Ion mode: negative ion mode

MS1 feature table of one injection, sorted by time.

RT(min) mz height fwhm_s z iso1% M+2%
7.35 359.746 3.0e0 8 - - -
7.36 260.819 1.4e1 5 - - -
7.36 174.862 1.1e1 6 - - -
7.38 362.738 7.1e0 11 - - -
7.41 234.874 6.1e0 14 - - -
7.46 117.933 1.0e1 6 - - -
7.48 215.832 3.1e0 9 - - -
7.52 320.765 8.1e0 9 - - -
7.52 543.750 7.1e0 6 - - -
7.52 236.877 4.1e0 11 - - -
7.53 188.885 1.2e1 11 - - -
7.53 310.796 7.2e0 10 - - -
7.53 112.987 5.1e0 8 - - -
7.55 184.891 1.3e1 10 - - -
7.55 261.819 8.1e0 8 - - -
7.55 301.785 7.5e0 14 - - -
7.55 114.936 7.1e0 8 - - -
7.55 176.857 7.1e0 5 - - -
7.57 316.872 8.1e0 10 - - -
7.58 305.798 1.4e1 14 - - -
7.58 245.816 7.1e0 9 - - -
7.58 450.786 4.1e0 8 - - -
7.60 187.889 1.0e1 8 - - -
7.60 253.831 5.7e0 9 - - -
7.62 270.872 1.3e1 15 - - -
7.62 264.833 9.1e0 11 - - -
7.63 103.923 5.3e0 6 - - -
7.63 599.705 3.0e0 6 - - -
7.67 342.857 1.3e1 15 - - -
7.67 174.874 1.1e1 12 - - -
7.67 352.846 4.1e0 8 - - -
7.67 632.677 4.1e0 6 - - -
7.69 641.324 1.1e1 8 - - -
7.69 305.871 5.1e0 8 - - -
7.70 656.322 7.1e0 7 - - -
7.74 368.783 6.1e0 10 - - -
7.75 261.829 7.1e0 10 - - -
7.77 184.890 9.1e0 6 - - -
7.77 235.821 5.1e0 9 - - -
7.79 645.652 4.1e0 6 - - -
7.82 220.830 1.2e1 29 - - -
7.84 117.929 1.1e1 11 - - -
7.86 201.149 5.1e0 10 - - -
7.87 222.841 7.8e0 8 - - -
7.89 184.892 9.1e0 20 - - -
7.89 240.871 8.1e0 14 - - -
7.92 146.942 1.3e1 11 - - -
7.92 310.788 7.7e0 11 - - -
7.94 174.869 9.1e0 10 - - -
7.96 262.823 1.1e1 8 - - -
7.96 103.924 7.1e0 18 - - -
7.96 534.715 3.0e0 6 - - -
7.97 572.701 4.1e0 9 - - -
7.97 233.818 4.1e0 10 - - -
7.99 299.796 6.1e0 10 - - -
8.01 190.894 1.4e1 8 - - -
8.01 190.933 6.1e0 10 - - -
8.03 187.890 1.1e1 20 - - -
8.03 529.738 8.1e0 4 - - -
8.04 216.836 6.1e0 9 - - -
8.04 352.863 5.1e0 6 - - -
8.06 302.792 1.4e1 9 - - -
8.06 250.951 1.3e1 9 - - -
8.08 117.926 1.4e1 7 - - -
8.08 340.865 1.0e1 9 - - -
8.08 263.835 3.0e0 10 - - -
8.13 259.829 8.1e0 12 - - -
8.13 562.106 7.1e0 9 - - -
8.13 104.931 5.1e0 23 - - -
8.13 177.887 4.1e0 15 - - -
8.14 305.084 1.2e1 5 - - -
8.14 256.826 1.1e1 8 - - -
8.14 184.892 9.1e0 20 - - -
8.14 147.894 6.1e0 13 - - -
8.14 154.948 5.1e0 7 - - -
8.16 247.943 1.2e1 16 - - -
8.18 220.832 1.3e1 7 - - -
8.20 305.793 1.3e1 13 - - -
8.21 542.745 9.1e0 8 - - -
8.23 418.791 7.1e0 11 - - -
8.25 188.887 9.2e0 6 - - -
8.26 117.930 1.1e1 11 - - -
8.28 189.891 1.0e1 14 - - -
8.28 310.788 6.1e0 9 - - -
8.28 187.941 4.1e0 11 - - -
8.31 154.954 5.1e0 9 - - -
8.33 322.765 1.1e1 7 - - -
8.33 259.820 1.0e1 8 - - -
8.33 390.805 5.1e0 7 - - -
8.35 218.828 8.1e0 10 - - -
8.35 103.922 6.1e0 14 - - -
8.38 215.168 5.1e0 11 - - -
8.38 125.928 4.1e0 9 - - -
8.42 117.926 1.4e1 11 - - -
8.43 303.785 6.7e0 6 - - -
8.45 262.827 1.0e1 15 - - -
8.47 222.838 1.0e1 12 - - -
8.48 187.889 1.2e1 19 - - -
8.52 628.334 7.1e0 6 - - -
8.54 447.820 5.1e0 6 - - -
8.55 259.830 1.1e1 26 - - -
8.57 344.858 1.3e1 16 - - -
8.57 318.984 6.1e0 8 - - -
8.57 316.877 5.1e0 7 - - -
8.62 488.777 5.1e0 11 - - -
8.64 344.869 1.5e1 7 - - -
8.67 310.795 5.2e0 8 - - -
8.67 192.926 5.1e0 7 - - -
8.69 127.936 5.1e0 6 - - -
8.71 184.889 1.1e1 13 - - -
8.72 148.905 1.3e1 7 - - -
8.72 112.986 1.1e1 20 - - -
8.72 187.941 8.1e0 9 - - -
8.74 300.799 8.9e0 11 - - -
8.77 295.801 5.1e0 8 - - -
8.77 259.822 5.1e0 8 - - -
8.79 422.800 4.1e0 9 - - -
8.81 262.823 1.4e1 9 - - -
8.81 102.948 1.1e1 10 - - -
8.81 103.922 7.1e0 14 - - -
8.81 247.938 6.1e0 13 - - -
8.81 307.856 5.1e0 8 - - -
8.86 301.790 1.1e1 9 - - -
8.86 218.829 1.1e1 5 - - -
8.86 429.806 7.5e0 8 - - -
8.86 129.933 7.1e0 17 - - -
8.86 119.911 3.0e0 6 - - -
8.88 344.857 1.5e1 9 - - -
8.88 479.691 5.1e0 11 - - -
8.89 564.710 3.0e0 10 - - -
8.93 316.758 6.1e0 5 - - -
8.94 145.897 1.0e1 9 - - -
8.96 270.870 1.4e1 8 - - -
8.96 440.693 4.1e0 9 - - -
8.96 238.868 3.0e0 13 - - -
8.98 302.790 1.1e1 9 - - -
9.00 144.924 8.8e0 11 - - -
9.03 657.034 1.0e1 8 - - -
9.03 785.927 6.1e0 6 - - -
9.05 316.874 1.1e1 13 - - -
9.05 186.892 7.1e0 7 - - -
9.06 184.892 8.1e0 13 - - -
9.06 112.985 8.1e0 7 - - -
9.06 261.821 6.1e0 9 - - -
9.08 780.934 1.3e1 9 - - -
9.08 174.867 1.3e1 7 - - -
9.08 431.180 1.0e1 8 - - -
9.08 259.837 7.1e0 9 - - -
9.08 640.010 6.1e0 6 - - -
9.10 102.947 1.4e1 14 - - -
9.10 248.943 9.1e0 10 - - -
9.10 192.890 8.1e0 6 - - -
9.10 176.859 7.1e0 11 - - -
9.11 240.870 7.1e0 11 - - -
9.11 101.933 6.8e0 10 - - -
9.13 305.787 5.8e0 11 - - -
9.15 103.921 6.3e0 10 - - -
9.15 172.865 3.5e0 8 - - -
9.17 144.927 7.1e0 11 - - -
9.18 112.988 1.2e1 14 - - -
9.18 250.947 1.2e1 22 - - -
9.18 259.828 1.1e1 15 - - -
9.20 270.868 1.4e1 11 - - -
9.20 308.780 8.1e0 8 - - -
9.22 142.897 1.4e1 8 - - -
9.23 188.885 8.1e0 5 - - -
9.23 186.934 5.3e0 15 - - -
9.27 146.939 9.1e0 9 - - -
9.28 248.938 1.1e1 9 - - -
9.28 114.934 7.1e0 9 - - -
9.30 250.943 1.1e1 9 - - -
9.34 118.930 6.1e0 7 - - -
9.34 168.990 4.1e0 12 - - -
9.35 102.950 1.4e1 10 - - -
9.35 262.821 1.2e1 5 - - -
9.37 188.887 6.1e0 7 - - -
9.39 368.979 1.3e1 8 - - -
9.39 112.988 1.1e1 11 - - -
9.39 243.814 5.1e0 12 - - -
9.39 125.933 4.1e0 6 - - -
9.42 103.923 6.1e0 12 - - -
9.42 222.825 5.1e0 6 - - -
9.44 259.826 1.1e1 10 - - -
9.44 114.938 9.1e0 8 - - -
9.47 270.869 1.4e1 18 - - -
9.49 302.798 1.0e1 8 - - -
9.52 188.889 8.7e0 14 - - -
9.52 238.863 6.7e0 12 - - -
9.52 348.850 5.1e0 6 - - -
9.54 102.932 8.1e0 10 - - -
9.54 186.888 7.1e0 10 - - -
9.56 215.170 6.1e0 6 - - -
9.57 250.945 1.0e1 8 - - -
9.57 298.799 8.1e0 11 - - -
9.57 192.892 6.5e0 5 - - -
9.68 256.825 1.1e1 20 - - -
9.68 260.820 1.1e1 9 - - -
9.68 154.947 7.1e0 17 - - -
9.71 344.866 1.3e1 11 - - -
9.71 234.876 4.1e0 15 - - -
9.71 346.830 3.0e0 10 - - -
9.73 145.903 1.4e1 16 - - -
9.73 114.934 9.1e0 8 - - -
9.73 261.831 6.4e0 7 - - -
9.73 542.735 5.1e0 11 - - -
9.74 262.816 1.3e1 7 - - -
9.74 144.924 1.3e1 10 - - -
9.74 102.954 5.1e0 8 - - -
9.76 118.930 1.0e1 18 - - -
9.76 176.863 9.9e0 13 - - -
9.78 192.891 4.1e0 7 - - -
9.79 390.816 5.1e0 7 - - -
9.81 259.833 1.0e1 7 - - -
9.83 142.899 1.2e1 33 - - -
9.83 304.791 1.0e1 11 - - -
9.83 220.833 9.7e0 9 - - -
9.83 346.830 3.0e0 10 - - -
9.85 414.765 5.1e0 8 - - -
9.86 220.827 7.1e0 10 - - -
9.86 187.946 7.1e0 9 - - -
9.86 125.930 5.7e0 11 - - -
9.88 243.198 4.1e0 7 - - -
9.90 208.867 4.1e0 8 - - -
9.91 145.898 1.1e1 7 - - -
9.93 258.827 1.1e1 9 - - -
9.93 118.923 7.0e0 7 - - -
9.93 402.815 6.1e0 10 - - -
9.96 144.927 8.5e0 6 - - -
9.98 418.791 6.1e0 8 - - -
10.02 270.871 1.3e1 14 - - -
10.02 114.938 6.1e0 18 - - -
10.03 222.829 7.1e0 17 - - -
10.05 457.800 6.1e0 10 - - -
10.07 146.935 1.3e1 5 - - -
10.07 240.873 6.1e0 8 - - -
10.08 262.823 1.2e1 12 - - -
10.08 340.857 1.0e1 6 - - -
10.08 218.831 8.1e0 18 - - -
10.10 112.986 1.3e1 14 - - -
10.10 137.008 1.2e1 7 - - -
10.10 229.179 8.1e0 6 - - -
10.12 174.868 1.4e1 5 - - -
10.12 259.823 8.1e0 10 - - -
10.12 103.923 4.1e0 12 - - -
10.13 344.861 1.2e1 10 - - -
10.15 190.891 1.2e1 12 - - -
10.15 125.931 6.1e0 14 - - -
10.17 144.926 1.3e1 9 - - -
10.17 368.988 5.1e0 9 - - -
10.20 104.931 6.1e0 18 - - -
10.20 447.816 5.1e0 8 - - -
10.22 250.944 5.1e0 9 - - -
10.22 503.730 4.1e0 13 - - -
10.24 176.863 1.0e1 5 - - -
10.27 485.280 5.2e0 8 - - -
10.29 311.230 4.3e0 9 - - -
10.29 337.804 3.0e0 5 - - -
10.30 259.828 1.1e1 5 - - -
10.36 248.940 1.3e1 9 - - -
10.36 401.808 8.1e0 11 - - -
10.36 475.809 6.1e0 8 - - -
10.37 265.152 4.1e0 9 - - -
10.39 184.893 1.3e1 15 - - -
10.42 148.903 1.2e1 13 - - -
10.44 112.984 1.4e1 11 - - -
10.44 146.936 9.0e0 11 - - -
10.44 339.204 5.1e0 9 - - -
10.46 102.944 1.1e1 9 - - -
10.46 114.932 9.1e0 5 - - -
10.49 101.934 5.4e0 5 - - -
10.49 319.777 5.1e0 7 - - -
10.49 103.920 3.0e0 8 - - -
10.51 145.900 1.2e1 7 - - -
10.51 256.828 1.0e1 13 - - -
10.51 129.941 6.1e0 9 - - -
10.51 414.743 5.1e0 6 - - -
10.54 533.740 6.1e0 7 - - -
10.54 114.940 6.1e0 9 - - -
10.56 340.853 1.1e1 9 - - -
10.61 342.870 7.1e0 13 - - -
10.63 118.930 8.8e0 10 - - -
10.66 127.934 7.4e0 6 - - -
10.66 301.793 7.1e0 8 - - -
10.66 320.763 6.1e0 11 - - -
10.68 220.833 5.1e0 12 - - -
10.71 248.941 1.0e1 9 - - -
10.71 184.893 7.8e0 6 - - -
10.73 178.880 8.1e0 8 - - -
10.73 256.824 6.7e0 5 - - -
10.76 187.888 1.1e1 15 - - -
10.76 243.203 5.1e0 7 - - -
10.85 140.899 1.4e1 11 - - -
10.85 340.863 1.4e1 13 - - -
10.85 320.756 7.1e0 10 - - -
10.85 418.798 5.1e0 6 - - -
10.87 178.850 6.1e0 9 - - -
10.87 246.817 3.0e0 9 - - -
10.87 298.796 3.0e0 9 - - -
10.88 301.791 4.1e0 4 - - -
10.92 143.897 1.3e1 17 - - -
10.92 148.904 1.0e1 11 - - -
11.00 368.975 6.1e0 12 - - -
11.00 125.932 6.1e0 11 - - -
11.02 144.926 1.3e1 6 - - -
11.04 140.905 9.1e0 10 - - -
11.04 102.933 7.1e0 12 - - -
11.04 309.172 4.1e0 7 - - -
11.05 114.936 1.2e1 12 - - -
11.09 129.933 1.0e1 10 - - -
11.09 486.293 4.1e0 9 - - -
11.10 140.901 1.2e1 13 - - -
11.10 118.930 9.1e0 8 - - -
11.14 145.900 1.1e1 7 - - -
11.15 143.902 1.4e1 11 - - -
11.15 142.897 8.1e0 7 - - -
11.17 104.931 5.1e0 11 - - -
11.19 103.924 3.0e0 9 - - -
11.21 154.945 5.1e0 8 - - -
11.22 259.826 1.0e1 18 - - -
11.24 277.148 1.4e1 7 - - -
11.24 136.897 5.1e0 9 - - -
11.26 118.928 6.1e0 7 - - -
11.27 190.893 1.4e1 4 - - -
11.27 342.860 1.1e1 15 - - -
11.27 637.148 6.1e0 6 - - -
11.29 143.899 1.4e1 10 - - -
11.29 401.805 6.1e0 8 - - -
11.29 219.825 4.1e0 7 - - -
11.32 542.753 9.1e0 8 - - -
11.34 262.829 9.1e0 7 - - -
11.34 199.854 6.1e0 11 - - -
11.38 178.889 5.1e0 8 - - -
11.38 250.941 4.1e0 8 - - -
11.39 118.924 7.1e0 4 - - -
11.39 184.897 6.1e0 9 - - -
11.39 475.822 4.1e0 7 - - -
11.39 187.951 4.1e0 12 - - -
11.44 176.863 8.8e0 5 - - -
11.44 342.865 7.1e0 7 - - -
11.44 243.196 6.1e0 7 - - -
11.44 457.796 4.3e0 8 - - -
11.46 114.933 1.2e1 8 - - -
11.48 148.900 1.3e1 7 - - -
11.49 142.898 9.1e0 22 - - -
11.51 140.904 1.4e1 17 - - -
11.51 145.901 1.0e1 8 - - -
11.58 183.004 7.1e0 10 - - -
11.58 240.866 5.1e0 6 - - -
11.60 190.891 7.9e0 11 - - -
11.60 258.824 7.1e0 8 - - -
11.63 142.895 1.1e1 10 - - -
11.65 318.762 5.9e0 10 - - -
11.65 154.951 3.0e0 10 - - -
11.66 125.928 9.1e0 7 - - -
11.66 531.726 5.1e0 6 - - -
11.72 262.821 8.1e0 8 - - -
11.72 113.929 4.1e0 10 - - -
11.73 192.928 6.5e0 14 - - -
11.77 564.720 3.0e0 6 - - -
11.80 144.921 1.3e1 12 - - -
11.80 103.925 5.1e0 11 - - -
11.82 176.856 1.0e1 6 - - -
11.83 125.934 7.9e0 9 - - -
11.89 145.902 6.7e0 6 - - -
11.89 305.870 4.1e0 9 - - -
11.90 217.832 6.1e0 5 - - -
11.94 143.900 1.4e1 12 - - -
11.95 102.935 1.2e1 24 - - -
11.95 368.977 7.1e0 5 - - -
11.95 187.943 6.1e0 5 - - -
11.97 401.807 6.1e0 5 - - -
11.97 127.932 6.1e0 17 - - -
12.02 713.181 8.7e0 7 - - -
12.02 297.153 7.1e0 11 - - -
12.02 175.871 5.1e0 7 - - -
12.07 182.990 5.1e0 7 - - -
12.09 158.898 1.3e1 4 - - -
12.09 344.869 1.0e1 9 - - -
12.14 142.900 5.7e0 11 - - -
12.17 265.155 1.2e1 10 - - -
12.19 190.890 8.8e0 11 - - -
12.19 134.895 6.8e0 11 - - -
12.19 183.020 5.1e0 7 - - -
12.23 250.948 5.1e0 10 - - -
12.24 270.867 1.0e1 8 - - -
12.24 127.934 8.1e0 8 - - -
12.29 342.849 6.1e0 7 - - -
12.31 309.173 6.1e0 10 - - -
12.34 344.857 1.2e1 9 - - -
12.34 101.938 7.6e0 8 - - -
12.36 143.900 1.0e1 17 - - -
12.36 594.175 4.1e0 9 - - -
12.38 158.899 1.2e1 11 - - -
12.38 418.974 5.1e0 9 - - -
12.40 129.937 4.1e0 13 - - -
12.41 199.847 5.1e0 8 - - -
12.46 146.926 8.6e0 8 - - -
12.48 593.167 1.1e1 7 - - -
12.48 490.774 4.1e0 10 - - -
12.50 270.868 1.0e1 3 - - -
